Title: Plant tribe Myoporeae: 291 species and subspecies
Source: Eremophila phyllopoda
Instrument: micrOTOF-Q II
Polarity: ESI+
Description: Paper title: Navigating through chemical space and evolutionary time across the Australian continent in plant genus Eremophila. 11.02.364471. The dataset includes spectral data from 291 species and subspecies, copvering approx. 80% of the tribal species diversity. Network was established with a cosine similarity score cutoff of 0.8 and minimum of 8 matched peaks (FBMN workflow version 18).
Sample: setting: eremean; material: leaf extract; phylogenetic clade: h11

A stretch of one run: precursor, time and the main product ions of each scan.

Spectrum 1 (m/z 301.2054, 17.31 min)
strong (>30%): 69.0682 159.0790 161.0958 173.0957 175.1118
medium (5-30%): 109.1029 121.0643 131.0852 135.0780 145.1059 147.0799 185.0994 187.1145 201.1284 213.1250 215.1414 227.1426 229.1601

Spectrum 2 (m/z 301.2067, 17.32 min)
strong (>30%): 69.0688 109.1010 159.0806 161.0960 173.0975 175.1104
medium (5-30%): 111.1169 121.0663 135.0820 147.0779 185.0975 187.1101 199.1070 201.1293 213.1217 215.1415 227.1437 229.1606

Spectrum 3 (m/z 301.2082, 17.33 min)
strong (>30%): 109.1020 161.0961 173.0940 175.1093 185.0983
medium (5-30%): 69.0705 95.0881 105.0657 121.0655 135.0808 147.0809 159.0814 187.1094 199.1106 201.1270 213.1239 215.1397 227.1460

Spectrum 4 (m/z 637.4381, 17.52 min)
strong (>30%): 161.0987 283.2051 301.2179
medium (5-30%): 109.1030 123.1163 127.1101 159.0758 175.1092 177.1006 185.0987 203.1418 227.1450 273.2188 281.1872 284.2084 299.1980 302.2158 317.2036

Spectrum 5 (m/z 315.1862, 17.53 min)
strong (>30%): 109.1009 173.0970 207.1020 225.1257 245.1169 246.1212 259.1312
medium (5-30%): 67.0554 69.0711 81.0677 95.0845 159.0835 161.0957 197.0903 199.1107 231.1032 232.1095 281.1869

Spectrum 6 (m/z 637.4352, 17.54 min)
strong (>30%): 283.2064 301.2143
medium (5-30%): 109.1025 123.1137 127.1124 159.0808 161.0980 173.0961 175.1131 177.0978 187.1119 203.1451 227.1433 273.2193 281.1939 284.2092 302.2210 317.2053

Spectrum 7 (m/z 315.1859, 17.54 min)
strong (>30%): 109.1023 207.1028 231.1014 245.1158
medium (5-30%): 67.0536 69.0696 83.0860 95.0854 159.0802 161.0918 171.0833 173.0946 185.0967 189.0924 225.1293 232.1084 246.1239 259.1334

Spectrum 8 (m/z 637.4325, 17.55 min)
strong (>30%): 161.0965 283.2043 301.2147
medium (5-30%): 109.1010 123.1171 127.1115 159.0785 173.0974 175.1113 185.0969 199.1133 203.1429 215.1408 227.1401 281.1935 284.2089 299.1994 302.2179

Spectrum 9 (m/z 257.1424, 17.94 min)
strong (>30%): 171.0819
medium (5-30%): 81.0691 121.0649 147.0824 159.0804 172.0833 173.0938 182.0719 183.0775 185.0982 187.1120 195.0798 197.0979 209.0945 210.1004 224.1189 227.1467 239.1436

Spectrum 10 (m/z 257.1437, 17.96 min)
strong (>30%): 171.0811
medium (5-30%): 81.0716 121.0642 147.0809 159.0834 172.0847 173.0966 183.0787 185.0970 195.0821 197.0959 198.1044 209.0928 210.1010 211.1089 224.1216 227.1477 239.1435

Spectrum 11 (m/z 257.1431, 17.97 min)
strong (>30%): 81.0689 171.0804
medium (5-30%): 121.0687 145.0616 147.0801 159.0748 172.0854 173.0972 185.0986 195.0841 196.0886 197.0956 209.0975 210.1016 211.1085 224.1221 227.1376 239.1461

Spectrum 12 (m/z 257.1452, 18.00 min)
strong (>30%): 171.0795
medium (5-30%): 81.0677 121.0664 147.0805 157.1031 159.0804 172.0846 173.0944 183.1058 184.0788 185.0964 187.1339 195.0852 197.0939 209.0943 210.1049 211.1116 239.1419

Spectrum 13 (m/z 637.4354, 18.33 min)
strong (>30%): 283.2061 301.2139 319.2282
medium (5-30%): 127.1152 159.0825 161.0952 175.1134 185.0966 199.1105 203.1399 211.1228 213.1261 227.1498 241.1536 245.1457 273.2253 284.2097 302.2193

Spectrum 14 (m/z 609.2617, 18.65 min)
strong (>30%): 411.3214

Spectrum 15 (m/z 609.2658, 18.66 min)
strong (>30%): 609.2730
medium (5-30%): 173.1162 241.1966

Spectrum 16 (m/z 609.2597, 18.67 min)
strong (>30%): 273.1534 312.1699

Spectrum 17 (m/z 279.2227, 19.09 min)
strong (>30%): 67.0547 81.0694 95.0863 109.1014
medium (5-30%): 68.0662 69.0655 79.0523 82.0810 83.0831 93.0685 96.0887 107.0841 110.1031 121.1004 123.1149 127.0791 131.0822 133.1014

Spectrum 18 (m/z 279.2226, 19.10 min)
strong (>30%): 67.0539 81.0699 95.0857 109.1015
medium (5-30%): 68.0584 69.0731 79.0539 93.0695 96.0917 97.0989 107.0849 121.1004 123.1170 124.1198 135.0727 135.1152 137.1287 261.2248

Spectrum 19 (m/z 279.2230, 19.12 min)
strong (>30%): 67.0537 81.0700 95.0848 109.1015
medium (5-30%): 69.0700 79.0531 82.0699 83.0865 93.0692 96.0913 123.1189 135.1159
weak (<5%): 68.0615 91.0522 121.0989 161.1297 191.1300 237.1953

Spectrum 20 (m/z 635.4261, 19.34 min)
strong (>30%): 283.2056 299.2056
medium (5-30%): 111.1208 123.1154 131.0819 159.0789 161.0931 173.0899 213.1284 227.1494 228.1511 281.1897 284.2065 300.2206 301.2180 302.2627
weak (<5%): 127.1160 299.2868

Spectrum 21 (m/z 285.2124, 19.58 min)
strong (>30%): 161.0961
medium (5-30%): 69.0702 121.0638 133.1003 147.0829 159.0877 160.0854 162.0968 173.0967 175.1131 187.1161 188.1568 201.1233 215.1417 216.1756 227.1415 229.1246 229.1613

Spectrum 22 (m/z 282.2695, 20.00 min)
strong (>30%): 69.0699 71.0841 81.0696 83.0859 86.0605 95.0856 97.0647 97.1013 100.0771 121.0999 185.0938
medium (5-30%): 93.0696 107.0862 111.0818 114.0885 125.0986 135.1154 227.1424

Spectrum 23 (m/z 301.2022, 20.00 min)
strong (>30%): 159.0810 173.0960 185.0957 227.1431
medium (5-30%): 67.0529 69.0698 109.1006 161.0972 171.0854 186.1005 187.1117 199.1095 199.1439 201.1285 212.1200 213.1235 215.1394 228.1458

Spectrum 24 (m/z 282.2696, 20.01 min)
strong (>30%): 69.0700 71.0853 81.0695 83.0860 95.0851 97.1009 100.0756
medium (5-30%): 86.0596 93.0710 97.0664 107.0844 111.0802 111.1176 114.0936 121.1017 128.1068 135.1155 185.0958

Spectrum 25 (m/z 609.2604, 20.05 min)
strong (>30%): 609.2672
medium (5-30%): 592.2570
weak (<5%): 257.1546 258.1560 591.2682

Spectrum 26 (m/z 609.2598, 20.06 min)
strong (>30%): 609.2686
medium (5-30%): 591.2533
weak (<5%): 123.1173 577.9335 591.3196 592.2680 607.2622

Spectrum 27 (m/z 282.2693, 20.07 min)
strong (>30%): 67.0559 69.0698 71.0850 81.0701 83.0861 93.0706 95.0861 97.0639 97.1005 100.0755 114.0917 121.1007
medium (5-30%): 85.1003 86.0596 107.0841 109.1012 111.0816 111.1173

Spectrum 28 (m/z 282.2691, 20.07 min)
strong (>30%): 69.0701 71.0851 81.0701 83.0858 95.0851 97.1012
medium (5-30%): 67.0561 85.0998 86.0593 93.0700 97.0673 100.0756 107.0846 109.1019 111.0828 111.1154 114.0912 121.1014

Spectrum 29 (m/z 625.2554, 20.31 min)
strong (>30%): 521.2701 538.2659 539.2718 565.2482 566.2462 581.2724 608.2592
medium (5-30%): 503.2450 527.7121 537.2714 607.2578

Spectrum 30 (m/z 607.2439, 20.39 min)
strong (>30%): 607.2479
medium (5-30%): 309.1960 547.2678

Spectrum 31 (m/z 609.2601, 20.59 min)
strong (>30%): 531.2471 559.2546 591.2737 592.2584
medium (5-30%): 173.0756 323.2525

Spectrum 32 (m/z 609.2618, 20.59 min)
strong (>30%): 609.2693
medium (5-30%): 591.2775
weak (<5%): 550.2203 592.2578

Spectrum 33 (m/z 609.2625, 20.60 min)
strong (>30%): 609.2686
medium (5-30%): 591.2560
weak (<5%): 191.1105 592.2678 592.3875

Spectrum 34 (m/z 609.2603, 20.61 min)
strong (>30%): 591.2601 592.2659
medium (5-30%): 276.2034 487.2263 531.2354 549.2667 559.2190 577.2585 593.2578 593.3699 607.2371

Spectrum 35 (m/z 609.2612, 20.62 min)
strong (>30%): 591.2601 592.2527
medium (5-30%): 515.2305 531.2415 532.2589 549.2910 550.2586 559.2376 560.2350 577.2533 591.4070 593.2614

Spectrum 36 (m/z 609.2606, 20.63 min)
strong (>30%): 591.2639 592.2613
medium (5-30%): 531.2296 532.2308 549.2620 550.2472 559.2401 577.2547 593.2551

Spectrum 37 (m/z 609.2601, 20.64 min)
strong (>30%): 591.2624 592.2632
medium (5-30%): 531.2386 550.2520 559.2334 592.4531

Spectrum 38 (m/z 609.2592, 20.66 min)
strong (>30%): 591.2628 592.2614
medium (5-30%): 531.2402 532.2476 559.2281 593.2684
weak (<5%): 549.2374 560.2336

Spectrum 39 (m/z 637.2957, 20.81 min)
strong (>30%): 581.2367 637.3037
medium (5-30%): 283.2077 393.0951 525.1843 581.4474 582.2503 583.2536

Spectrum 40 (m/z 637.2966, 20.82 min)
strong (>30%): 581.2443 582.2410 637.3018
medium (5-30%): 525.1793 582.3928 583.2602

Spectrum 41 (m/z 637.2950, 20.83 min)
strong (>30%): 581.2407 637.3034
medium (5-30%): 301.2153 393.0883 395.4156 525.1749 582.2358 582.5370 583.2473
weak (<5%): 393.1369

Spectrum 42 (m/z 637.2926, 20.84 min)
strong (>30%): 581.2366 582.2504
medium (5-30%): 283.2056 393.1010 525.1746 526.1904

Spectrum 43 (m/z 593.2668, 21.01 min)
strong (>30%): 591.2568 593.2741
medium (5-30%): 241.1604 591.3997
weak (<5%): 591.4685

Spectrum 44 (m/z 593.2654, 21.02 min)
strong (>30%): 591.2563
medium (5-30%): 241.1528 301.2418 533.2666 591.3784

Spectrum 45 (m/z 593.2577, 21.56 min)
strong (>30%): 229.1597 239.1444 533.2543 534.3221

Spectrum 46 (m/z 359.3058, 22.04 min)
strong (>30%): 71.0863 81.0694 83.0852 85.1012 95.0858 97.0996 109.1001
medium (5-30%): 67.0539 69.0699 72.0883 99.1168 111.1176 113.1302 123.1152 267.2649 285.2805 341.3105 342.3148

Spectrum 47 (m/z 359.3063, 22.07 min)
strong (>30%): 71.0848 81.0696 85.1013 95.0860 109.1003
medium (5-30%): 67.0537 69.0692 72.0869 83.0858 89.0640 97.1024 99.1178 111.1184 113.1326 123.1183 267.2748 285.2779 341.3090

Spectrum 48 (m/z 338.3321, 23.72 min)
strong (>30%): 69.0702 71.0850 83.0861 95.0848 97.1026 100.0738 109.1008 111.1166 135.1162
medium (5-30%): 67.0522 81.0696 86.0619 97.0678 111.0808 114.0940 121.1020 128.1075 149.1359

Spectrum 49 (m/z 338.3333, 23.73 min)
strong (>30%): 69.0706 71.0854 81.0695 83.0844 85.1004 95.0859 97.1019 100.0757 109.1019 111.1173 114.0928 121.1004
medium (5-30%): 86.0596 107.0835 111.0806 128.1050 135.1187 149.1319

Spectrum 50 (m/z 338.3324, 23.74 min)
strong (>30%): 69.0690 71.0856 81.0703 83.0857 85.1026 86.0600 95.0853 97.0652 97.1016 100.0757 111.1171 114.0916 121.1027 135.1189
medium (5-30%): 109.1018 111.0824 142.1215 177.1633

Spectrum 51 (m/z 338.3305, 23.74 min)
strong (>30%): 69.0700 83.0848 95.0849 97.0651 97.1015 100.0752 111.1171 114.0932 121.1011 135.1177
medium (5-30%): 71.0854 81.0705 85.0999 93.0705 109.0987 111.0802 125.0968 149.1333

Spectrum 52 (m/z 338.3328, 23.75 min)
strong (>30%): 69.0704 71.0875 81.0717 83.0845 95.0875 97.1021 100.0787 109.1004 111.1172 114.0938
medium (5-30%): 85.1013 93.0689 97.0647 107.0855 111.0798 121.0995 125.0967 135.1181

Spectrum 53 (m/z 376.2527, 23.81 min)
strong (>30%): 376.2576
medium (5-30%): 292.2079 293.1827 302.1866
weak (<5%): 208.1552 303.1803 343.2468

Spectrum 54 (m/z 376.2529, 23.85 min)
strong (>30%): 376.2585
medium (5-30%): 292.2010 293.1941 302.1857 303.2004 358.2607

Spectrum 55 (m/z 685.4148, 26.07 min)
strong (>30%): 685.4341
